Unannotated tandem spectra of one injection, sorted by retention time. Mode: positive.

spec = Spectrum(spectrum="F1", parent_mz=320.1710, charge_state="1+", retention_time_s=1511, mz=[100.046, 101.047, 102.063, 107.015, 121.065, 142.890, 158.098, 168.174, 171.053, 181.030, 185.960, 202.906, 214.864], intensity=[10000, 1842, 1189, 780, 2047, 974, 1576, 1958, 992, 843, 1060, 1248, 757])

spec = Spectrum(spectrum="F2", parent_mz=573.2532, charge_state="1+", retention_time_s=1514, mz=[100.047, 177.058, 253.106, 271.118, 289.118, 325.121, 343.136, 344.139, 485.205, 501.232, 502.225, 503.224, 573.253], intensity=[172, 160, 309, 471, 146, 310, 3391, 938, 188, 1418, 492, 161, 10000])

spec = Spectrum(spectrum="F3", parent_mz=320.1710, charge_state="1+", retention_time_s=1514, mz=[100.047, 100.094, 101.055, 111.062, 122.952, 143.042, 144.917, 145.939, 147.980, 153.119, 156.879, 156.953, 171.068, 172.937, 180.923, 182.913, 202.906, 209.868, 219.114, 231.171, 259.075, 265.078], intensity=[10000, 982, 999, 1213, 765, 1310, 2334, 2166, 1055, 415, 737, 665, 2847, 784, 668, 1736, 1968, 2257, 413, 1329, 1633, 466])

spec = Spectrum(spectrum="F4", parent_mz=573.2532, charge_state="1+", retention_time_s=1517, mz=[271.115, 325.141, 343.137, 344.137, 345.142, 485.194, 501.230, 502.235, 573.253], intensity=[300, 179, 4324, 650, 183, 275, 1841, 512, 10000])

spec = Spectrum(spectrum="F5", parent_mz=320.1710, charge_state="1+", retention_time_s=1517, mz=[100.046, 106.990, 115.072, 125.919, 128.940, 132.937, 137.061, 141.060, 163.980, 168.954, 172.924, 193.105, 221.060, 240.854, 246.883, 280.077], intensity=[10000, 625, 1708, 1161, 4045, 1843, 2172, 1219, 752, 406, 1750, 1254, 886, 1250, 568, 1501])

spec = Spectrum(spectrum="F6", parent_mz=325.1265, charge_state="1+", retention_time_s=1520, mz=[100.971, 105.031, 110.109, 134.958, 139.068, 149.096, 153.897, 159.116, 166.933, 169.078, 176.044, 195.933, 202.905, 220.915, 230.984, 262.869, 306.793, 306.997], intensity=[537, 992, 417, 712, 2059, 2537, 2301, 1208, 1555, 457, 457, 1251, 1635, 649, 623, 805, 10000, 1823])

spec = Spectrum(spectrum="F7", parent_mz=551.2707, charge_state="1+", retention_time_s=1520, mz=[100.047, 100.106, 100.884, 117.998, 120.049, 121.100, 137.056, 183.229, 185.134, 189.158, 261.111, 273.001, 308.093, 320.924, 342.842, 356.155, 366.815, 368.214, 372.783, 384.671, 436.988, 447.136, 450.231, 486.822], intensity=[10000, 651, 545, 1124, 1478, 1125, 1802, 535, 458, 717, 1006, 2197, 829, 424, 474, 1539, 2018, 1420, 1759, 1020, 474, 2135, 1133, 657])

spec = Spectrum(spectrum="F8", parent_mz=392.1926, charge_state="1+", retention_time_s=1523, mz=[100.046, 120.023, 123.047, 144.913, 145.026, 159.031, 220.036, 220.926, 229.109, 249.242, 270.828, 318.846, 329.741, 335.302, 357.052, 379.883], intensity=[10000, 450, 811, 4502, 2571, 596, 473, 5547, 1000, 459, 452, 1615, 440, 523, 517, 442])

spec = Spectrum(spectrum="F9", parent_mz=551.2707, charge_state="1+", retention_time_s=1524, mz=[100.049, 101.047, 102.050, 151.039, 155.082, 156.172, 157.099, 161.055, 167.063, 175.002, 175.114, 184.885, 194.888, 197.087, 211.064, 259.254, 266.073, 270.073, 292.129, 336.333, 423.138, 457.077, 508.349, 541.582, 548.947], intensity=[10000, 1971, 590, 2051, 879, 524, 2615, 472, 2520, 3792, 400, 610, 1176, 1312, 850, 459, 795, 479, 526, 403, 479, 789, 525, 722, 458])

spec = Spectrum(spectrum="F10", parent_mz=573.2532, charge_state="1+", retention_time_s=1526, mz=[100.045, 253.104, 271.115, 343.136, 344.142, 369.150, 501.229, 502.236, 573.253], intensity=[222, 219, 614, 3379, 607, 151, 1132, 674, 10000])

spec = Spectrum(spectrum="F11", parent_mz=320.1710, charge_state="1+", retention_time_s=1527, mz=[100.048, 100.123, 100.897, 109.078, 112.971, 113.904, 116.916, 125.053, 135.085, 164.076, 175.111, 184.901, 186.904, 193.037, 214.855, 217.111, 244.876], intensity=[10000, 593, 1013, 1377, 494, 1713, 1172, 881, 1685, 690, 623, 1613, 903, 771, 2067, 485, 425])

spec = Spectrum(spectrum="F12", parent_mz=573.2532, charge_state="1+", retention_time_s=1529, mz=[101.052, 271.114, 343.139, 344.141, 485.208, 501.229, 502.231, 573.253], intensity=[343, 555, 3662, 1004, 410, 1785, 541, 10000])

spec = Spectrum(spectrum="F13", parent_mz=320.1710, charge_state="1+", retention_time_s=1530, mz=[100.048, 101.012, 102.919, 117.076, 117.144, 125.064, 127.042, 127.075, 133.887, 137.030, 147.925, 152.985, 154.959, 170.885, 172.063, 179.889, 184.898, 198.944, 200.918, 202.903, 238.037, 238.748, 244.295], intensity=[10000, 1445, 2712, 944, 578, 2600, 1698, 630, 440, 1006, 919, 1947, 573, 1180, 1659, 440, 1194, 510, 2472, 678, 576, 416, 440])

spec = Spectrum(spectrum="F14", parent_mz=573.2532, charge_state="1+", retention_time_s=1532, mz=[271.115, 325.124, 343.135, 344.143, 501.228, 502.234, 573.253], intensity=[514, 221, 3535, 701, 1234, 407, 10000])

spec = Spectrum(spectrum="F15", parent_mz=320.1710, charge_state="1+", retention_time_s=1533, mz=[100.049, 100.111, 101.054, 107.090, 112.922, 112.957, 119.085, 125.058, 145.103, 158.908, 166.866, 168.071, 171.161, 174.055, 184.891, 186.913, 202.907, 216.992, 217.160, 229.762, 237.137, 241.227], intensity=[7197, 1154, 4812, 1173, 3074, 1265, 837, 10000, 4321, 869, 631, 743, 673, 732, 2712, 943, 8901, 732, 631, 660, 629, 1772])

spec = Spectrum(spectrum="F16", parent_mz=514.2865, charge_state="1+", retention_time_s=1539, mz=[100.049, 100.073, 107.082, 107.110, 113.056, 117.053, 118.056, 151.903, 153.913, 157.822, 191.089, 193.043, 193.138, 198.093, 227.972, 241.926, 263.109, 292.793, 333.110, 343.128, 361.827, 378.220, 450.651, 451.350, 479.212, 487.175], intensity=[2683, 3452, 3633, 681, 1682, 10000, 3098, 449, 596, 522, 1282, 1941, 534, 3811, 747, 578, 1665, 1864, 2751, 447, 448, 2627, 537, 401, 747, 681])

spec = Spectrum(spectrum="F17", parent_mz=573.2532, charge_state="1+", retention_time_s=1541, mz=[253.100, 271.115, 289.126, 325.133, 343.135, 344.137, 485.195, 501.227, 502.238, 573.253], intensity=[345, 434, 214, 185, 3711, 558, 287, 1580, 784, 10000])

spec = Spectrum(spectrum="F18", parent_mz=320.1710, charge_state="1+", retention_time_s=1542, mz=[100.046, 100.862, 103.026, 112.966, 130.089, 130.907, 148.899, 160.059, 162.837, 165.913, 175.081, 182.910, 184.897, 202.902, 209.879, 269.947], intensity=[10000, 545, 741, 2372, 437, 670, 3354, 430, 818, 646, 659, 808, 1893, 4844, 612, 695])

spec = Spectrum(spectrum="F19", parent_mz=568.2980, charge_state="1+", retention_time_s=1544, mz=[100.048, 101.051, 143.068], intensity=[10000, 1315, 1001])

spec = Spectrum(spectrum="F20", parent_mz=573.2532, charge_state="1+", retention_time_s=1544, mz=[271.111, 325.118, 343.137, 344.141, 501.230, 502.232, 503.227, 573.253], intensity=[930, 242, 3916, 660, 2162, 563, 188, 10000])

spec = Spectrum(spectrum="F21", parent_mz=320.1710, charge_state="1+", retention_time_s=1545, mz=[100.044, 100.086, 101.008, 101.054, 104.033, 106.063, 125.063, 125.940, 141.069, 144.030, 144.927, 145.037, 149.099, 150.091, 155.981, 177.996, 179.030, 183.905, 188.908, 202.910, 213.242, 220.901, 252.743, 272.131], intensity=[9702, 1509, 1007, 1691, 881, 1849, 2351, 586, 781, 3308, 1200, 2357, 3516, 5981, 10000, 1428, 778, 3745, 4468, 5894, 547, 608, 519, 803])

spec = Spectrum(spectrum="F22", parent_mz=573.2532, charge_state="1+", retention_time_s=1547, mz=[253.103, 271.111, 343.139, 344.136, 501.233, 502.232, 573.253], intensity=[147, 430, 3525, 532, 1376, 408, 10000])

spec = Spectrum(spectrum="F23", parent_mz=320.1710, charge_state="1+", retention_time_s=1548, mz=[100.046, 100.129, 101.057, 108.972, 122.988, 133.905, 136.931, 140.911, 143.925, 143.965, 150.835, 184.907, 184.948, 190.958, 200.892, 201.103, 201.833, 206.809, 227.148, 231.027, 254.856, 256.870, 265.773, 313.210], intensity=[10000, 502, 864, 865, 1276, 589, 5352, 838, 790, 2356, 3313, 1857, 450, 1177, 592, 1340, 587, 934, 2157, 1526, 428, 604, 754, 520])

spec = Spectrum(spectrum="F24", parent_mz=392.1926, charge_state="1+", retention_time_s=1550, mz=[100.048, 100.096, 101.045, 117.054, 135.078, 135.115, 136.059, 151.198, 171.074, 172.928, 173.044, 185.090, 214.858, 226.134, 226.162, 238.091, 257.167, 296.034, 305.865, 311.720], intensity=[10000, 844, 1213, 1693, 1049, 559, 2747, 558, 641, 2671, 6084, 793, 1421, 1172, 1127, 1482, 404, 457, 452, 505])

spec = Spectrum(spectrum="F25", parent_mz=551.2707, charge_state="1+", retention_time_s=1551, mz=[100.048, 100.110, 100.885, 101.048, 102.056, 104.100, 139.081, 139.114, 143.110, 145.107, 147.040, 189.090, 208.831, 235.991, 340.818, 356.831, 391.098, 402.471, 411.143, 490.218, 499.881, 524.201, 536.278], intensity=[10000, 486, 800, 1348, 488, 1345, 1669, 427, 1848, 1223, 731, 1913, 486, 491, 2942, 1973, 1465, 460, 581, 1097, 508, 813, 731])

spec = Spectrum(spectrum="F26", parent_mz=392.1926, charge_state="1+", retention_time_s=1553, mz=[100.049, 117.059, 139.032, 142.080, 149.024, 149.076, 149.114, 185.943, 210.966, 219.263, 219.974, 272.719, 281.319, 284.043, 286.816, 292.159, 292.188, 292.848, 305.102, 325.772, 351.674, 387.911, 389.405], intensity=[10000, 763, 4006, 2688, 2776, 426, 477, 476, 496, 486, 823, 763, 409, 482, 638, 819, 565, 1614, 486, 729, 872, 573, 414])

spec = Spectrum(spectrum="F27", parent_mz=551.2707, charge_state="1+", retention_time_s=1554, mz=[100.047, 101.054, 143.070, 205.045, 205.072, 222.110, 230.911, 233.096, 251.158, 252.160, 253.290, 267.112, 269.009, 273.117, 320.041, 360.911, 375.998, 386.909, 420.724, 431.168, 526.221], intensity=[10000, 1381, 964, 950, 900, 1849, 542, 2898, 3230, 1300, 746, 759, 731, 977, 435, 2505, 651, 877, 435, 498, 1205])

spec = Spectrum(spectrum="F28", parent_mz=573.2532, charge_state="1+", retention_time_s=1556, mz=[138.029, 139.068, 253.104, 264.096, 271.118, 272.103, 287.098, 325.126, 343.136, 344.138, 501.233, 502.231, 573.253], intensity=[145, 134, 208, 374, 586, 236, 248, 259, 2708, 618, 1124, 414, 10000])

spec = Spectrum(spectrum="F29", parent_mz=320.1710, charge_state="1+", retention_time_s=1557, mz=[100.046, 105.065, 115.046, 123.030, 131.954, 134.893, 141.062, 144.917, 153.018, 157.103, 206.098, 262.056], intensity=[10000, 1825, 892, 1201, 1134, 670, 703, 592, 978, 1829, 2214, 437])

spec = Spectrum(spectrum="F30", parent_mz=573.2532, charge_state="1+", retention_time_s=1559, mz=[214.925, 253.093, 271.112, 272.115, 325.124, 343.138, 344.137, 485.198, 501.231, 502.241, 573.255], intensity=[193, 299, 266, 136, 302, 3220, 360, 182, 1193, 193, 10000])

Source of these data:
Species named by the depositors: Homo sapiens
MS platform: 6530 QTOF
Data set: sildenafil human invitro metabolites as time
